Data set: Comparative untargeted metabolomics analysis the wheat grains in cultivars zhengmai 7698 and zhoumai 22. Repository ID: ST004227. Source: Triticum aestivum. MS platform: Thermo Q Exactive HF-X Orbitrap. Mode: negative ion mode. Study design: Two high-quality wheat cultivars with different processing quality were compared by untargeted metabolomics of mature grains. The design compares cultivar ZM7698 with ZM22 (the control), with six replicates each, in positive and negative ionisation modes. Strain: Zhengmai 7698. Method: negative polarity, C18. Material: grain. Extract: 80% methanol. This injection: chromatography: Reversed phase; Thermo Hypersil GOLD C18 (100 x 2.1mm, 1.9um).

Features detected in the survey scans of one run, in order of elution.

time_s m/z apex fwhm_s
591 804.577 4.0e6 9
591 768.554 3.5e6 9
591 802.561 2.9e6 10
591 771.519 2.8e6 11
591 734.477 2.7e6 12
591 293.180 2.5e6 14
591 326.269 2.2e6 8
591 367.285 1.5e6 5
591 793.548 1.5e6 18
591 598.505 1.4e6 10
591 1264.835 1.2e6 5
591 744.555 1.1e6 9
591 387.291 4.9e6 4
591 718.856 3.0e6 22
591 831.504 2.8e6 12
591 417.338 2.6e6 8
591 283.264 2.2e6 9
591 815.498 1.7e6 9
591 581.300 1.6e6 6
591 471.385 1.5e6 8
591 793.864 1.3e6 18
591 483.070 1.2e6 5
591 974.722 1.2e6 7
591 788.545 1.2e6 9
591 546.282 1.2e6 6
592 411.327 2.7e6 5
592 343.265 2.2e6 4
593 401.291 2.9e6 5
593 725.877 1.8e6 13
593 353.306 1.7e6 12
593 758.867 1.4e6 11
593 303.233 1.4e6 6
593 826.854 1.1e6 9
593 329.270 1.0e6 5
594 443.317 4.3e6 6
594 313.079 3.4e6 6
594 996.822 1.4e6 17
594 690.880 1.2e6 12
594 121.028 7.5e6 12
594 582.881 5.6e6 22
594 650.869 4.5e6 21
594 297.047 2.1e6 6
594 553.502 1.8e6 12
594 786.843 1.7e6 22
594 318.952 1.7e6 23
594 493.372 1.6e6 15
594 630.886 1.5e6 22
594 166.040 1.1e6 6
594 854.831 1.1e6 22
595 792.861 7.6e6 22
595 149.009 5.4e6 9
595 112.970 4.3e6 10
595 860.848 4.1e6 21
595 239.059 3.6e6 16
595 110.976 1.9e6 6
595 409.332 1.9e6 6
595 832.507 1.4e6 13
595 494.911 1.3e6 22
595 225.025 1.2e6 11
595 309.174 1.0e6 14
596 309.205 4.7e6 4
596 411.348 2.7e6 5
596 928.836 2.3e6 12
596 426.923 1.3e6 22
596 714.844 1.2e6 21
596 110.978 1.1e6 7
596 513.167 1.0e6 4
596 277.123 1.0e6 5
596 354.301 4.2e6 4
596 389.343 4.0e6 8
596 578.869 2.2e6 21
596 472.315 1.6e6 6
596 562.899 1.4e6 19
596 646.857 1.4e6 22
596 470.257 1.3e6 6
597 552.500 4.4e6 13
597 465.341 2.8e6 13
597 442.894 2.3e6 22
597 457.296 2.3e6 6
597 283.228 2.2e6 15
597 469.251 1.2e6 6
597 609.510 1.2e6 4
597 323.259 1.1e6 4
597 475.364 1.1e6 4
597 543.440 1.1e6 4
597 755.146 6.4e6 10
597 823.133 4.7e6 4
597 279.199 3.4e6 4
597 891.120 2.8e6 4
597 279.274 2.6e6 3
597 701.485 2.2e6 9
597 1061.796 2.0e6 6
597 681.140 1.5e6 3
597 959.107 1.4e6 3
598 429.301 4.2e6 5
598 419.353 3.7e6 4
598 989.380 3.3e6 8
598 613.153 2.4e6 9
598 545.166 2.1e6 9
598 859.537 1.7e6 5
598 749.128 1.3e6 3
598 1058.371 1.1e6 8
598 555.390 1.1e6 7
599 921.393 4.8e6 7
599 379.158 4.5e6 5
599 325.275 4.3e6 8
599 477.178 3.2e6 8
599 1223.614 1.9e6 6
599 278.992 1.8e6 3
599 609.558 1.4e6 16
599 553.270 1.3e6 8
599 559.473 7.7e6 3
599 1155.627 3.2e6 6
599 601.396 2.3e6 6
599 1050.856 2.2e6 4
599 1060.796 2.1e6 5
599 1062.802 1.5e6 6
599 280.149 1.4e6 5
599 779.401 1.4e6 6
599 690.509 1.3e6 17
599 788.508 1.0e6 7
599 699.469 1.0e6 6
600 1019.653 8.1e6 5
600 815.762 7.9e6 6
600 853.406 7.2e6 6
600 883.678 6.0e6 4
600 1033.793 4.7e6 5
600 1087.640 4.7e6 5
600 571.498 4.3e6 5
600 299.259 4.3e6 4
600 1253.886 2.9e6 4
600 814.642 2.6e6 5
600 1321.873 2.5e6 4
600 669.329 1.8e6 5
600 1389.859 1.8e6 5
600 221.595 1.5e6 7
600 529.375 1.1e6 6
600 365.306 1.1e6 6
600 789.529 1.1e6 3
600 337.192 3.7e6 5
600 497.364 3.2e6 3
600 686.521 3.1e6 8
600 643.426 2.9e6 5
600 535.521 2.5e6 10
600 678.605 2.4e6 9
600 1185.899 1.7e6 4
600 405.179 1.4e6 6
600 355.286 1.1e6 4
600 278.775 1.0e6 4
601 425.258 4.3e6 7
601 711.413 1.9e6 6
601 473.166 1.3e6 6
601 367.322 2.0e6 6
601 541.154 1.3e6 8
601 1224.616 1.3e6 6
601 1291.600 1.1e6 6
602 393.213 1.6e6 9
602 847.388 1.0e6 6
603 1057.367 2.1e6 8
603 1007.589 2.4e6 4
604 313.275 2.8e6 4
605 554.347 3.1e6 6
605 665.293 1.8e6 6
606 121.028 6.5e6 50
606 494.326 1.7e6 6
606 844.572 1.1e6 9
606 783.500 4.1e6 18
606 433.332 1.5e6 5
607 592.363 1.9e6 7
607 609.437 1.1e6 7
609 435.252 6.2e6 7
609 918.471 2.1e6 17
609 485.348 1.8e6 5
609 469.284 1.8e6 6
609 503.240 1.3e6 7
609 850.483 3.2e6 17
609 368.317 2.3e6 5
609 402.301 1.1e6 4
610 981.580 2.8e6 8
610 267.233 1.9e6 9
610 335.221 1.4e6 7
610 369.280 7.0e6 4
610 473.327 2.2e6 6
611 442.894 2.5e6 18
612 378.918 6.7e6 17
612 577.276 4.4e6 6
612 645.264 1.8e6 6
612 935.574 1.4e6 8
612 784.504 1.2e6 17
612 894.842 1.0e6 14
613 327.290 3.4e6 6
613 510.882 2.9e6 17
613 369.301 2.0e6 5
613 341.306 2.0e6 8
613 713.252 1.2e6 7
613 1064.810 1.0e6 15
613 714.845 1.3e6 15
613 577.375 1.0e6 5
614 453.926 3.4e6 18
614 650.869 3.2e6 17
